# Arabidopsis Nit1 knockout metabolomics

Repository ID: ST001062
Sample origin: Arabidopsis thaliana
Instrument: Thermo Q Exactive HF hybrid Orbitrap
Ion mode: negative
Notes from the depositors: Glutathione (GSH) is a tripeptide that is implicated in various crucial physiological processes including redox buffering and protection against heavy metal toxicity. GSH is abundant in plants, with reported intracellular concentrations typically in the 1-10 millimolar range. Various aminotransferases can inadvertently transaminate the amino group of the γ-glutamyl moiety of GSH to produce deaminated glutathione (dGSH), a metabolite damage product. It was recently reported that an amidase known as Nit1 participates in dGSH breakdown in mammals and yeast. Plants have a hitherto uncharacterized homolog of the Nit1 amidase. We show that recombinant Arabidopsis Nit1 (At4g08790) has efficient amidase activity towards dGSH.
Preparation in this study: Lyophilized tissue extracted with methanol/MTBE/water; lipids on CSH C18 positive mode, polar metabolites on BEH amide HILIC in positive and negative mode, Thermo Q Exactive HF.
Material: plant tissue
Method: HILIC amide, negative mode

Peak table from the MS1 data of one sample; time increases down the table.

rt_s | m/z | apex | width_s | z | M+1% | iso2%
323 | 91.003 | 1.7e6 | 4 | - | - | -
323 | 132.867 | 8.9e5 | 10 | - | - | -
323 | 71.013 | 7.4e5 | 3 | - | - | -
323 | 121.028 | 5.0e5 | 5 | - | - | -
323 | 292.083 | 4.0e5 | 2 | - | - | -
323 | 475.172 | 3.7e5 | 2 | 1 | 20 | -
323 | 325.068 | 3.0e5 | 2 | 1 | 16 | -
323 | 311.135 | 2.9e5 | 5 | 1 | 14 | -
323 | 136.862 | 2.6e5 | 14 | - | - | -
323 | 146.965 | 3.9e5 | 3 | - | - | -
324 | 133.013 | 9.6e5 | 1 | - | - | -
324 | 325.114 | 9.5e5 | 4 | 1 | 14 | -
324 | 194.049 | 4.9e5 | 3 | - | - | -
324 | 400.074 | 2.7e5 | 4 | 1 | 8 | -
325 | 492.104 | 9.8e5 | 3 | 1 | 21 | 13
325 | 441.144 | 4.0e5 | 2 | 1 | 15 | -
325 | 363.074 | 3.4e5 | 3 | 1 | 13 | -
326 | 207.029 | 3.1e6 | 4 | 1 | 9 | -
326 | 99.008 | 1.7e6 | 4 | - | - | -
327 | 119.034 | 3.4e5 | 10 | - | - | -
327 | 129.018 | 1.3e6 | 5 | - | - | -
327 | 248.080 | 2.6e5 | 6 | - | - | -
328 | 297.119 | 4.1e6 | 4 | 1 | 11 | 3
328 | 84.768 | 1.6e6 | 7 | - | - | -
328 | 115.002 | 1.5e6 | 8 | - | - | -
328 | 179.071 | 1.1e6 | 7 | - | - | -
328 | 84.769 | 8.5e5 | 7 | - | - | -
328 | 560.021 | 8.2e5 | 2 | - | - | -
328 | 164.047 | 7.7e5 | 7 | - | - | -
328 | 120.016 | 7.6e5 | 2 | - | - | -
328 | 385.154 | 6.6e5 | 3 | 1 | 16 | -
328 | 437.040 | 6.3e5 | 4 | - | - | -
328 | 438.998 | 6.1e5 | 8 | - | - | -
328 | 121.028 | 5.4e5 | 8 | - | - | -
328 | 419.029 | 4.1e5 | 2 | - | - | -
328 | 120.019 | 4.1e5 | 2 | - | - | -
328 | 270.044 | 3.1e5 | 2 | - | - | -
328 | 85.019 | 2.9e5 | 7 | - | - | -
328 | 98.955 | 2.8e5 | 3 | - | - | -
329 | 96.959 | 2.4e6 | 4 | - | - | -
329 | 149.023 | 1.0e6 | 8 | 1 | 9 | -
329 | 307.084 | 9.9e5 | 4 | 1 | 15 | -
329 | 306.088 | 3.0e5 | 3 | - | - | -
330 | 151.025 | 1.4e6 | 4 | 1 | 9 | -
330 | 114.029 | 4.7e5 | 2 | - | - | -
331 | 869.133 | 2.7e5 | 2 | - | - | -
331 | 437.060 | 1.9e6 | 3 | - | - | -
331 | 514.019 | 1.9e6 | 2 | 1 | 16 | 18
331 | 108.515 | 1.0e6 | 3 | - | - | -
331 | 319.094 | 7.5e5 | 3 | 1 | 16 | -
331 | 108.518 | 5.3e5 | 3 | - | - | -
331 | 438.054 | 3.9e5 | 3 | - | - | -
331 | 338.964 | 3.4e5 | 3 | - | - | -
332 | 99.008 | 1.2e6 | 3 | - | - | -
332 | 111.008 | 7.4e5 | 6 | - | - | -
332 | 389.182 | 2.8e5 | 3 | - | - | -
332 | 114.030 | 4.0e6 | 4 | 1 | 4 | -
332 | 128.034 | 3.7e6 | 3 | - | - | -
332 | 97.003 | 2.9e6 | 4 | 1 | 4 | -
332 | 531.100 | 4.5e5 | 9 | - | - | -
332 | 89.023 | 3.9e5 | 8 | - | - | -
332 | 315.081 | 3.3e5 | 3 | - | - | -
333 | 250.072 | 1.4e6 | 3 | 1 | 11 | -
333 | 71.012 | 8.8e5 | 19 | - | - | -
333 | 158.033 | 8.0e5 | 3 | - | - | -
333 | 100.932 | 7.4e5 | 8 | - | - | -
333 | 147.065 | 6.3e5 | 13 | - | - | -
333 | 140.009 | 6.3e5 | 3 | - | - | -
333 | 220.032 | 6.0e5 | 3 | - | - | -
333 | 287.077 | 5.7e5 | 4 | - | - | -
333 | 645.258 | 5.1e5 | 3 | 1 | 46 | -
333 | 116.927 | 5.0e5 | 12 | - | - | -
333 | 339.103 | 4.0e5 | 3 | - | - | -
333 | 237.040 | 3.6e5 | 13 | - | - | -
333 | 353.037 | 3.4e5 | 2 | - | - | -
333 | 193.013 | 3.4e5 | 2 | - | - | -
333 | 325.114 | 2.9e5 | 5 | - | - | -
333 | 282.062 | 2.8e5 | 2 | - | - | -
333 | 87.007 | 2.4e5 | 13 | - | - | -
333 | 478.088 | 3.7e5 | 3 | - | - | -
333 | 225.024 | 3.0e5 | 3 | - | - | -
333 | 372.115 | 2.5e5 | 4 | - | - | -
334 | 319.067 | 2.7e6 | 4 | 1 | 13 | -
334 | 114.030 | 1.7e6 | 2 | - | - | -
334 | 405.177 | 7.8e5 | 2 | 1 | 16 | -
334 | 338.089 | 7.4e5 | 4 | - | - | -
334 | 72.992 | 2.5e5 | 11 | - | - | -
336 | 211.024 | 3.2e6 | 4 | 1 | 9 | -
336 | 146.965 | 4.0e5 | 9 | - | - | -
336 | 315.109 | 3.3e5 | 4 | 1 | 22 | -
336 | 129.018 | 2.2e6 | 11 | - | - | -
336 | 142.998 | 2.0e6 | 13 | 1 | 8 | -
336 | 241.899 | 2.9e5 | 5 | - | - | -
336 | 338.148 | 2.7e5 | 4 | 1 | 15 | -
336 | 72.992 | 2.6e5 | 8 | - | - | -
336 | 401.143 | 2.6e5 | 3 | 1 | 9 | -
336 | 293.088 | 2.5e5 | 4 | - | - | -
336 | 378.105 | 2.4e5 | 4 | - | - | -
337 | 275.152 | 1.6e6 | 4 | 1 | 16 | -
337 | 356.084 | 1.1e6 | 4 | 1 | 14 | -
